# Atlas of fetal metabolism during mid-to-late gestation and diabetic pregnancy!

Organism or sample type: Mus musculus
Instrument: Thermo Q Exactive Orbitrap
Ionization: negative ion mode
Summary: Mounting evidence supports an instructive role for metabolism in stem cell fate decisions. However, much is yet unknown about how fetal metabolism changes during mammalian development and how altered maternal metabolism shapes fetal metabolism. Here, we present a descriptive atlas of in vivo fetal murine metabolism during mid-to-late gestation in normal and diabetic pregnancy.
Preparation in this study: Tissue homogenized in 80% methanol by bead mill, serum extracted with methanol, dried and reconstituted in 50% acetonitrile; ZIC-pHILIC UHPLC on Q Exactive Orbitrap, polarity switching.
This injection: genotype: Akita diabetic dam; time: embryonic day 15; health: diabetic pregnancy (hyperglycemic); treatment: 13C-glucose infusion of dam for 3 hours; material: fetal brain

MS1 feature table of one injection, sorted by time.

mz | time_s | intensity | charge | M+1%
90.951 | 89 | 7.8e4 | - | -
88.173 | 89 | 6.9e4 | - | -
93.618 | 89 | 6.7e4 | - | -
121.572 | 89 | 6.6e4 | - | -
295.123 | 89 | 6.4e4 | - | -
307.263 | 89 | 5.6e4 | - | -
341.269 | 89 | 5.5e4 | - | -
357.299 | 92 | 2.3e5 | 1 | 24
814.521 | 92 | 2.2e5 | 1 | 59
331.263 | 92 | 2.1e5 | - | -
547.324 | 92 | 2.0e5 | - | -
486.000 | 92 | 1.6e5 | - | -
738.490 | 92 | 1.6e5 | - | -
267.091 | 92 | 1.6e5 | - | -
265.147 | 92 | 1.5e5 | - | -
280.229 | 92 | 1.4e5 | - | -
88.061 | 92 | 1.4e5 | - | -
485.202 | 92 | 1.4e5 | - | -
280.293 | 92 | 1.4e5 | - | -
368.261 | 92 | 1.4e5 | - | -
555.270 | 92 | 1.3e5 | - | -
182.897 | 92 | 1.2e5 | - | -
384.310 | 92 | 1.1e5 | - | -
270.207 | 92 | 1.1e5 | - | -
485.410 | 92 | 9.9e4 | - | -
91.242 | 92 | 8.5e4 | - | -
227.153 | 92 | 8.3e4 | - | -
342.246 | 92 | 7.8e4 | - | -
277.216 | 92 | 7.3e4 | - | -
716.521 | 92 | 6.9e4 | - | -
269.089 | 92 | 6.8e4 | - | -
70.816 | 92 | 6.2e4 | - | -
362.236 | 92 | 5.5e4 | - | -
298.237 | 95 | 2.3e5 | - | -
340.248 | 95 | 2.3e5 | - | -
248.079 | 95 | 2.2e5 | - | -
412.187 | 95 | 2.2e5 | - | -
271.227 | 95 | 2.2e5 | - | -
326.268 | 95 | 2.1e5 | - | -
299.258 | 95 | 1.7e5 | - | -
310.310 | 95 | 1.5e5 | - | -
280.289 | 95 | 1.4e5 | - | -
329.268 | 95 | 1.3e5 | - | -
509.286 | 95 | 1.1e5 | - | -
278.297 | 95 | 1.1e5 | - | -
403.188 | 95 | 9.3e4 | - | -
307.274 | 95 | 9.1e4 | - | -
249.185 | 95 | 8.8e4 | - | -
896.596 | 95 | 8.2e4 | - | -
750.540 | 95 | 7.8e4 | - | -
255.176 | 95 | 7.3e4 | - | -
308.258 | 95 | 6.6e4 | - | -
91.287 | 95 | 6.0e4 | - | -
87.837 | 95 | 5.7e4 | - | -
433.153 | 95 | 4.5e4 | - | -
778.558 | 95 | 4.5e4 | - | -
335.185 | 95 | 4.4e4 | - | -
85.171 | 95 | 3.4e4 | - | -
239.059 | 98 | 2.5e5 | - | -
213.185 | 98 | 2.5e5 | - | -
185.153 | 98 | 2.5e5 | - | -
255.340 | 98 | 2.3e5 | - | -
227.191 | 98 | 1.8e5 | - | -
269.138 | 98 | 1.7e5 | - | -
227.166 | 98 | 1.6e5 | - | -
619.286 | 98 | 1.4e5 | - | -
341.279 | 98 | 1.4e5 | - | -
528.308 | 98 | 1.2e5 | - | -
336.326 | 98 | 1.2e5 | - | -
485.006 | 98 | 1.1e5 | - | -
283.390 | 98 | 1.1e5 | - | -
255.127 | 98 | 1.0e5 | - | -
323.269 | 98 | 9.8e4 | - | -
285.221 | 98 | 9.4e4 | - | -
720.894 | 98 | 8.8e4 | 2 | 52
267.115 | 98 | 8.7e4 | - | -
241.180 | 98 | 7.3e4 | - | -
293.176 | 98 | 6.9e4 | - | -
339.227 | 98 | 6.7e4 | - | -
895.586 | 98 | 6.6e4 | - | -
213.148 | 98 | 6.0e4 | - | -
343.157 | 98 | 5.8e4 | - | -
478.291 | 101 | 2.5e5 | 1 | 27
280.238 | 101 | 2.0e5 | - | -
265.107 | 101 | 2.0e5 | - | -
385.164 | 101 | 1.9e5 | - | -
198.185 | 101 | 1.8e5 | - | -
401.159 | 101 | 1.7e5 | - | -
211.132 | 101 | 1.5e5 | - | -
599.316 | 101 | 1.0e5 | - | -
322.237 | 101 | 8.2e4 | - | -
568.266 | 101 | 7.8e4 | - | -
524.296 | 101 | 7.5e4 | - | -
197.153 | 101 | 7.2e4 | - | -
313.237 | 101 | 6.9e4 | - | -
391.246 | 101 | 6.2e4 | - | -
171.121 | 101 | 5.3e4 | - | -
452.276 | 104 | 2.5e5 | 1 | 28
155.106 | 104 | 2.0e5 | - | -
480.308 | 104 | 1.9e5 | 1 | 23
409.234 | 104 | 1.8e5 | - | -
436.281 | 104 | 1.6e5 | - | -
255.191 | 104 | 1.3e5 | - | -
849.601 | 104 | 7.9e4 | - | -
462.298 | 104 | 7.8e4 | - | -
202.089 | 104 | 6.8e4 | - | -
330.263 | 104 | 6.7e4 | - | -
156.101 | 104 | 5.9e4 | - | -
450.261 | 104 | 5.1e4 | - | -
554.306 | 107 | 2.4e5 | 1 | 33
326.232 | 107 | 2.2e5 | - | -
148.951 | 107 | 2.2e5 | - | -
163.075 | 107 | 2.2e5 | - | -
604.323 | 107 | 1.5e5 | 1 | 35
242.175 | 107 | 1.3e5 | - | -
141.090 | 107 | 1.3e5 | - | -
182.935 | 107 | 1.3e5 | - | -
343.190 | 107 | 1.1e5 | - | -
580.323 | 107 | 1.1e5 | - | -
182.954 | 107 | 9.3e4 | - | -
285.206 | 107 | 8.5e4 | - | -
324.217 | 107 | 7.3e4 | - | -
313.157 | 107 | 6.2e4 | - | -
283.138 | 107 | 5.8e4 | - | -
184.133 | 107 | 5.6e4 | - | -
232.068 | 110 | 2.1e5 | - | -
528.291 | 110 | 2.0e5 | - | -
465.142 | 110 | 1.2e5 | - | -
257.138 | 110 | 8.0e4 | - | -
143.070 | 110 | 7.3e4 | - | -
185.117 | 110 | 7.0e4 | - | -
540.327 | 110 | 5.3e4 | - | -
213.112 | 110 | 4.8e4 | - | -
628.322 | 110 | 4.5e4 | - | -
357.238 | 110 | 4.4e4 | - | -
811.530 | 110 | 4.2e4 | - | -
227.128 | 110 | 4.2e4 | - | -
184.932 | 110 | 4.1e4 | - | -
115.002 | 113 | 1.3e5 | - | -
173.117 | 113 | 1.1e5 | - | -
187.132 | 113 | 5.8e4 | - | -
213.159 | 116 | 2.1e5 | - | -
188.037 | 116 | 1.5e5 | - | -
171.101 | 116 | 1.3e5 | - | -
917.475 | 116 | 1.0e5 | 2 | 110
218.048 | 116 | 9.8e4 | - | -
903.459 | 116 | 9.7e4 | 2 | 86
164.976 | 116 | 9.5e4 | - | -
226.144 | 116 | 9.2e4 | - | -
127.075 | 116 | 8.7e4 | - | -
145.085 | 116 | 6.6e4 | - | -
145.122 | 116 | 5.9e4 | - | -
175.096 | 116 | 3.9e4 | - | -
227.091 | 116 | 3.4e4 | - | -
159.065 | 119 | 2.2e5 | - | -
172.133 | 119 | 1.8e5 | - | -
157.085 | 119 | 1.7e5 | - | -
201.112 | 119 | 1.0e5 | - | -
233.102 | 119 | 1.0e5 | - | -
207.011 | 119 | 9.8e4 | - | -
183.101 | 119 | 9.7e4 | - | -
152.070 | 119 | 9.6e4 | - | -
185.080 | 119 | 9.6e4 | - | -
243.159 | 119 | 9.6e4 | - | -
173.080 | 119 | 8.4e4 | - | -
163.015 | 119 | 8.3e4 | - | -
216.123 | 119 | 8.1e4 | - | -
189.112 | 119 | 7.3e4 | - | -
187.096 | 119 | 7.1e4 | - | -
226.107 | 119 | 7.0e4 | - | -
184.096 | 119 | 6.2e4 | - | -
169.086 | 119 | 6.2e4 | - | -
143.914 | 119 | 6.0e4 | - | -
155.070 | 119 | 5.7e4 | - | -
140.070 | 122 | 8.4e4 | - | -
223.074 | 122 | 5.6e4 | - | -
156.065 | 122 | 4.9e4 | - | -
201.075 | 122 | 4.6e4 | - | -
182.974 | 122 | 3.2e4 | - | -
185.128 | 125 | 2.3e5 | - | -
145.049 | 125 | 8.3e4 | - | -
221.138 | 125 | 2.9e4 | - | -
137.023 | 125 | 2.7e4 | - | -
173.044 | 125 | 2.7e4 | - | -
116.927 | 128 | 1.3e5 | - | -
158.081 | 128 | 8.3e4 | - | -
118.049 | 128 | 4.9e4 | - | -
194.048 | 128 | 2.4e4 | - | -
169.013 | 128 | 2.4e4 | - | -
185.044 | 128 | 2.1e4 | - | -
115.038 | 131 | 2.3e5 | - | -
665.299 | 131 | 9.8e4 | 1 | 33
242.006 | 131 | 9.4e4 | - | -
150.003 | 131 | 7.6e4 | - | -
126.000 | 131 | 5.8e4 | - | -
206.021 | 131 | 5.3e4 | - | -
178.049 | 131 | 3.3e4 | - | -
249.087 | 131 | 3.2e4 | - | -
103.075 | 131 | 2.7e4 | - | -
231.134 | 131 | 2.3e4 | - | -
